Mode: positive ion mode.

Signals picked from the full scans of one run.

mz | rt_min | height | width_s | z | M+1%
163.110 | 8.24 | 3.0e0 | 3 | - | -
117.960 | 8.27 | 6.1e0 | 5 | - | -
110.525 | 8.27 | 4.1e0 | 3 | - | -
113.014 | 8.28 | 6.1e0 | 9 | - | -
114.019 | 8.28 | 4.1e0 | 4 | - | -
102.088 | 8.28 | 3.0e0 | 6 | - | -
109.106 | 8.29 | 4.1e0 | 4 | - | -
159.968 | 8.30 | 1.8e1 | 8 | - | -
182.983 | 8.30 | 1.6e1 | 4 | - | -
143.968 | 8.30 | 1.6e1 | 3 | - | -
156.969 | 8.30 | 1.8e1 | 13 | - | -
145.939 | 8.30 | 1.8e1 | 3 | - | -
154.990 | 8.31 | 2.3e1 | 4 | - | -
100.015 | 8.31 | 5.1e0 | 3 | - | -
258.882 | 8.32 | 1.1e1 | 4 | - | -
110.520 | 8.32 | 5.1e0 | 3 | - | -
112.516 | 8.33 | 7.1e0 | 5 | - | -
127.965 | 8.33 | 6.1e0 | 2 | - | -
228.196 | 8.34 | 3.1e1 | 3 | - | -
366.155 | 8.34 | 8.1e0 | 5 | - | -
142.970 | 8.34 | 8.1e0 | 4 | - | -
109.100 | 8.35 | 6.1e0 | 4 | - | -
125.981 | 8.35 | 5.1e0 | 4 | - | -
102.013 | 8.35 | 6.7e0 | 4 | - | -
181.126 | 8.35 | 6.1e0 | 8 | - | -
223.995 | 8.36 | 8.1e0 | 6 | - | -
101.077 | 8.36 | 5.1e0 | 4 | - | -
193.161 | 8.37 | 7.1e0 | 4 | - | -
208.936 | 8.37 | 4.1e0 | 6 | - | -
241.885 | 8.39 | 1.9e1 | 10 | - | -
114.972 | 8.39 | 1.4e1 | 7 | - | -
145.933 | 8.40 | 1.4e1 | 4 | - | -
111.519 | 8.40 | 1.4e1 | 15 | - | -
149.955 | 8.40 | 7.1e0 | 4 | - | -
144.985 | 8.41 | 8.1e0 | 4 | - | -
140.997 | 8.41 | 7.1e0 | 4 | - | -
129.951 | 8.41 | 4.1e0 | 4 | - | -
124.958 | 8.42 | 5.1e0 | 8 | - | -
201.007 | 8.42 | 5.1e0 | 3 | - | -
137.993 | 8.42 | 3.0e0 | 3 | - | -
112.962 | 8.43 | 1.3e1 | 5 | - | -
184.987 | 8.44 | 1.8e1 | 7 | - | -
258.889 | 8.44 | 1.4e1 | 6 | - | -
158.000 | 8.46 | 1.7e1 | 4 | - | -
167.983 | 8.46 | 3.0e0 | 6 | - | -
117.962 | 8.46 | 1.0e1 | 8 | - | -
102.026 | 8.46 | 8.8e0 | 7 | - | -
111.521 | 8.47 | 1.4e1 | 12 | - | -
143.968 | 8.47 | 1.4e1 | 4 | - | -
199.988 | 8.48 | 8.4e0 | 4 | - | -
112.519 | 8.48 | 8.1e0 | 7 | - | -
112.014 | 8.49 | 4.1e1 | 9 | - | -
101.011 | 8.50 | 5.1e0 | 4 | - | -
127.960 | 8.50 | 5.1e0 | 6 | - | -
139.991 | 8.52 | 2.4e1 | 19 | - | -
153.988 | 8.52 | 9.1e0 | 3 | - | -
228.192 | 8.52 | 5.1e0 | 3 | - | -
110.526 | 8.52 | 5.1e0 | 4 | - | -
637.226 | 8.52 | 4.1e0 | 3 | - | -
185.983 | 8.53 | 5.1e0 | 4 | - | -
147.968 | 8.53 | 5.1e0 | 6 | - | -
213.892 | 8.54 | 5.1e0 | 4 | - | -
100.509 | 8.55 | 2.4e1 | 33 | - | -
156.963 | 8.56 | 1.4e1 | 2 | - | -
199.993 | 8.56 | 9.1e0 | 3 | - | -
111.983 | 8.57 | 2.2e1 | 9 | - | -
101.008 | 8.58 | 4.1e0 | 4 | - | -
112.516 | 8.60 | 6.1e0 | 7 | - | -
144.985 | 8.60 | 5.1e0 | 6 | - | -
171.992 | 8.62 | 1.8e1 | 7 | - | -
117.964 | 8.63 | 1.0e1 | 7 | - | -
114.970 | 8.64 | 1.4e1 | 4 | - | -
100.011 | 8.64 | 8.1e0 | 2 | - | -
129.943 | 8.64 | 3.0e0 | 3 | - | -
143.043 | 8.64 | 3.0e0 | 5 | - | -
109.024 | 8.65 | 5.1e0 | 4 | - | -
158.004 | 8.67 | 1.3e1 | 3 | - | -
101.072 | 8.68 | 9.1e0 | 3 | - | -
497.297 | 8.68 | 3.0e0 | 5 | - | -
111.985 | 8.70 | 2.8e1 | 17 | - | -
171.999 | 8.70 | 1.5e1 | 5 | - | -
195.920 | 8.70 | 6.1e0 | 3 | - | -
137.963 | 8.70 | 6.1e0 | 4 | - | -
182.983 | 8.73 | 1.9e1 | 7 | - | -
100.013 | 8.73 | 6.1e0 | 5 | - | -
171.994 | 8.74 | 1.7e1 | 4 | - | -
243.889 | 8.74 | 8.1e0 | 4 | - | -
159.965 | 8.75 | 1.5e1 | 5 | - | -
144.987 | 8.75 | 8.1e0 | 5 | - | -
154.987 | 8.76 | 2.3e1 | 5 | - | -
111.518 | 8.76 | 1.8e1 | 5 | - | -
143.963 | 8.76 | 1.8e1 | 9 | - | -
178.989 | 8.76 | 4.1e0 | 6 | - | -
130.002 | 8.77 | 5.1e0 | 6 | - | -
149.956 | 8.78 | 6.6e0 | 4 | - | -
129.954 | 8.78 | 5.1e0 | 4 | - | -
241.884 | 8.79 | 1.8e1 | 9 | - | -
113.015 | 8.79 | 1.1e1 | 10 | - | -
117.931 | 8.79 | 7.3e0 | 6 | - | -
159.959 | 8.80 | 1.4e1 | 5 | - | -
